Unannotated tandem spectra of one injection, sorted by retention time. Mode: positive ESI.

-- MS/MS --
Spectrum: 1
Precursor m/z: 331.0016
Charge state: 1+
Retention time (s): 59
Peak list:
98.9842 (100); 252.9987 (13)
176.9901 (12); 174.9922 (6)
331.0011 (4); 117.0362 (3)
98.0017 (3); 183.8002 (3)

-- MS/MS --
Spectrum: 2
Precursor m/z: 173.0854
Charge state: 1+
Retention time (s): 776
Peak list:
173.0857 (100); 103.0325 (24)
76.0216 (15); 146.9611 (13)
128.9507 (13); 55.9348 (10)
71.0605 (7); 149.9403 (4)
105.9350 (4); 123.9455 (4)
158.0621 (4); 90.9478 (3)
90.9032 (3); 129.0356 (2)

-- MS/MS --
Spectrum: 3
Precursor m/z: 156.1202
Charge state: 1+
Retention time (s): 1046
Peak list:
105.0731 (100); 133.1044 (33)
77.0418 (32); 93.0367 (11)
59.0314 (9); 87.0625 (7)
75.0262 (5); 62.9899 (4)
128.0892 (3); 115.0936 (3)
156.1208 (2); 121.0678 (2)
123.0837 (2); 81.0002 (2)

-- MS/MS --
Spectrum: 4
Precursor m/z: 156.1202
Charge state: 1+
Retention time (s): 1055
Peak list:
105.0731 (100); 133.1043 (33)
77.0418 (27); 59.0315 (18)
87.0625 (11); 75.0263 (6)
93.0370 (5); 115.0948 (4)
62.9900 (2); 61.0107 (1)

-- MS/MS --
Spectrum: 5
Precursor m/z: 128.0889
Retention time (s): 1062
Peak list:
77.0418 (100); 105.0730 (83)
59.0314 (41); 93.0369 (24)
75.0262 (18); 62.9900 (7)
85.0070 (7); 128.0893 (6)
55.0547 (5); 61.0106 (4)
83.0859 (3); 86.0207 (2)

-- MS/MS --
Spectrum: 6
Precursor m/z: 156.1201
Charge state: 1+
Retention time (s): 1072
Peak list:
105.0731 (100); 133.1043 (34)
77.0418 (30); 93.0367 (9)
59.0314 (7); 87.0624 (7)
75.0262 (4); 128.0892 (3)
62.9898 (3); 115.0934 (3)
121.0679 (2); 156.1208 (2)
81.0002 (2); 61.0107 (1)

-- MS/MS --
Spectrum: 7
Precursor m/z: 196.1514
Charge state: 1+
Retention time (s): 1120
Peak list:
91.0574 (100); 173.1357 (84)
73.0469 (33); 61.0107 (24)
81.0700 (18); 196.1518 (13)
105.0729 (9); 107.0523 (8)
155.1246 (6); 79.0210 (5)
75.0263 (5); 89.0419 (4)
145.1049 (4); 93.0367 (3)

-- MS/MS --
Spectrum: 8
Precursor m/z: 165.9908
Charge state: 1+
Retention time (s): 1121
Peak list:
124.0870 (100); 115.9642 (47)
142.9669 (43); 116.9718 (39)
133.9751 (17); 84.0444 (11)
125.0827 (11); 83.9299 (6)
119.9510 (5); 57.9351 (5)
83.0604 (4); 125.0718 (4)
101.9406 (4); 110.1044 (4)

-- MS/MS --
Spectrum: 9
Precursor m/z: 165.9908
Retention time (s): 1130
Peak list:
124.0870 (100); 115.9641 (78)
116.9719 (48); 142.9670 (33)
133.9745 (23); 83.9301 (13)
84.0446 (6); 125.0819 (4)
102.9565 (4); 125.0714 (4)
101.9405 (4); 83.0605 (4)
121.9775 (3)

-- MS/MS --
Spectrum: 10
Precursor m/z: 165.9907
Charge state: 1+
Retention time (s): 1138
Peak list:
124.0870 (100); 115.9642 (38)
116.9718 (34); 142.9672 (22)
133.9746 (16); 125.0714 (9)
84.0444 (9); 83.0606 (3)
125.0822 (3); 119.9519 (3)
148.0871 (3); 98.9615 (3)
101.9487 (3); 57.9352 (2)

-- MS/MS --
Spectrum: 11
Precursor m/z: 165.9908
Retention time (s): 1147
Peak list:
124.0870 (100); 115.9642 (41)
116.9719 (34); 133.9746 (16)
142.9669 (13); 84.0446 (12)
125.0713 (10); 57.9353 (4)
74.9378 (4); 125.0823 (3)
83.0606 (3); 101.9490 (3)
149.0715 (2); 98.9612 (2)

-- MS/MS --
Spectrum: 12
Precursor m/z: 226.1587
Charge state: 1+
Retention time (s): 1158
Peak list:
226.1589 (100); 161.9695 (26)
116.9719 (24); 117.9797 (20)
120.0808 (17); 107.0730 (11)
134.0961 (8); 183.1039 (6)
184.1125 (6); 106.0650 (5)
184.9855 (5); 140.9958 (4)
114.9562 (4); 143.9593 (4)

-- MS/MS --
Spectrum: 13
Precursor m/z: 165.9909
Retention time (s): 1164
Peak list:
124.0869 (100); 115.9643 (34)
116.9721 (19); 133.9750 (11)
125.0713 (10); 84.0446 (10)
142.9674 (9); 83.0603 (3)
125.0820 (3); 57.9353 (2)
107.0602 (2); 108.0548 (2)
153.9477 (2); 58.9430 (1)

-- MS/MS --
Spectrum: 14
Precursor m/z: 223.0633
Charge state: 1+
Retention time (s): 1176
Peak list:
223.0634 (100); 209.0111 (69)
207.0332 (23); 191.0017 (10)
73.0471 (8); 196.8605 (6)

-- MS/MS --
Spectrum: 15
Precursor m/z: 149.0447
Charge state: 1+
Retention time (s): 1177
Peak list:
121.0286 (100); 149.0437 (92)
91.0575 (74); 65.0388 (68)
121.0398 (49); 73.0470 (49)
93.0369 (39); 75.0263 (34)
86.9434 (9)

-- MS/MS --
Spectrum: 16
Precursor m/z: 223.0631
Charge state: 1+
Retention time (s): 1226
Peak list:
223.0639 (100); 209.0126 (51)
207.0334 (20); 73.0470 (10)
124.1567 (10)

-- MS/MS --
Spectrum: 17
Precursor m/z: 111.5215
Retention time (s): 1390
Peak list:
89.0020 (100); 88.0043 (40)
98.0073 (33); 79.9966 (16)
97.0096 (13); 78.9989 (7)
70.9912 (3); 57.9350 (2)
59.9305 (2)

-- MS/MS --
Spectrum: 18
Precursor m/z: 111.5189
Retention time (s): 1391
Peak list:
89.0019 (100); 88.0043 (49)
98.0072 (23); 79.9966 (11)
97.0096 (11); 78.9989 (5)
59.9305 (2); 70.9911 (2)
57.9351 (2); 100.9564 (1)

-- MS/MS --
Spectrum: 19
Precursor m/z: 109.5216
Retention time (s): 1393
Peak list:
87.0040 (100); 77.9988 (34)
74.9977 (12); 65.9924 (7)
68.9933 (3); 72.9371 (3)
96.0093 (3); 90.9477 (3)
71.9402 (3); 56.9872 (1)
84.0028 (1); 98.0136 (1)

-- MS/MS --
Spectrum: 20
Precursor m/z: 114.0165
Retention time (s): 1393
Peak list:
91.0010 (100); 81.9958 (35)
71.0292 (25); 100.0059 (12)
72.9372 (10); 62.0240 (5)
72.9903 (4); 90.9477 (4)
80.0344 (3); 63.9276 (2)
80.9314 (1)

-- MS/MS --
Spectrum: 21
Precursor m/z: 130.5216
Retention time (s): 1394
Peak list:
87.0041 (100); 77.9988 (35)
85.0069 (29); 113.9637 (29)
126.9720 (10); 67.9350 (8)
96.0093 (4); 76.0015 (4)
68.9934 (4); 90.9477 (3)
72.9371 (3); 108.9577 (2)
97.0154 (2); 85.9453 (2)

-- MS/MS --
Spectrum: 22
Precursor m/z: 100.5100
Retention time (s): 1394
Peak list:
89.0020 (100); 98.0073 (32)
59.0607 (12); 79.9966 (12)
59.9305 (11); 76.9332 (4)
94.9438 (2); 70.9916 (2)

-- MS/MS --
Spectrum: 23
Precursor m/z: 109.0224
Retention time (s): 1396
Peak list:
86.0064 (100); 77.0011 (39)
74.9977 (18); 65.9925 (11)
71.9404 (5); 95.0116 (5)
70.9420 (4); 88.9525 (4)
67.9961 (3); 67.9351 (3)
84.0029 (3); 56.9874 (1)
54.9380 (1)

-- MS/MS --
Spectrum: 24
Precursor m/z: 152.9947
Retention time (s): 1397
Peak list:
89.0020 (100); 111.9686 (44)
70.9419 (33); 98.0071 (27)
117.9596 (27); 79.9965 (23)
135.9702 (15); 70.9913 (5)
129.9785 (5); 88.9525 (5)
70.9580 (5); 140.9754 (4)
118.9678 (4); 100.0136 (3)

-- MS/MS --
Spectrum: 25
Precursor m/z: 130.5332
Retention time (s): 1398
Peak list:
87.0041 (100); 77.9988 (38)
113.9637 (29); 85.0069 (7)
96.0092 (4); 68.9934 (4)
126.9719 (3); 72.9371 (3)
67.9350 (3); 90.9477 (2)
108.9584 (1); 76.0016 (1)
89.9400 (1)

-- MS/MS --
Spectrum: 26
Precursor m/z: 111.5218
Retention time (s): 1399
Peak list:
89.0020 (100); 88.0043 (45)
98.0073 (38); 97.0095 (12)
79.9967 (10); 78.9988 (5)
59.9306 (3); 70.9420 (3)
70.9914 (2); 57.9352 (1)
88.9526 (1); 107.0128 (1)

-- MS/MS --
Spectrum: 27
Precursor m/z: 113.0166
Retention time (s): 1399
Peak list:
90.0008 (100); 99.0060 (45)
71.9403 (11); 80.9954 (7)
89.9508 (5); 71.9295 (3)
71.9903 (2); 61.9280 (2)
67.0543 (2); 106.9494 (1)

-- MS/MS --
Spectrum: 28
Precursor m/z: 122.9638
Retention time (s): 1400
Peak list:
79.0179 (100); 56.9651 (60)
100.0244 (30); 70.0128 (28)
88.0233 (27); 82.0139 (9)
79.0545 (7); 61.0076 (6)
83.0379 (4)

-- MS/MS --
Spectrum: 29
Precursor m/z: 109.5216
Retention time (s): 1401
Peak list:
87.0040 (100); 77.9988 (57)
90.9476 (5); 68.9934 (4)
72.9370 (3); 74.9977 (2)
65.9924 (1)

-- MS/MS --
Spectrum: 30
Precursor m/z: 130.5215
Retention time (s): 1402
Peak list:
87.0041 (100); 77.9988 (43)
113.9637 (25); 85.0069 (4)
68.9934 (4); 90.9477 (3)
72.9371 (2); 126.9721 (2)
96.0093 (2); 108.9582 (1)
67.9350 (1); 76.0015 (1)
110.0201 (1)

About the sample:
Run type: blank
Dataset: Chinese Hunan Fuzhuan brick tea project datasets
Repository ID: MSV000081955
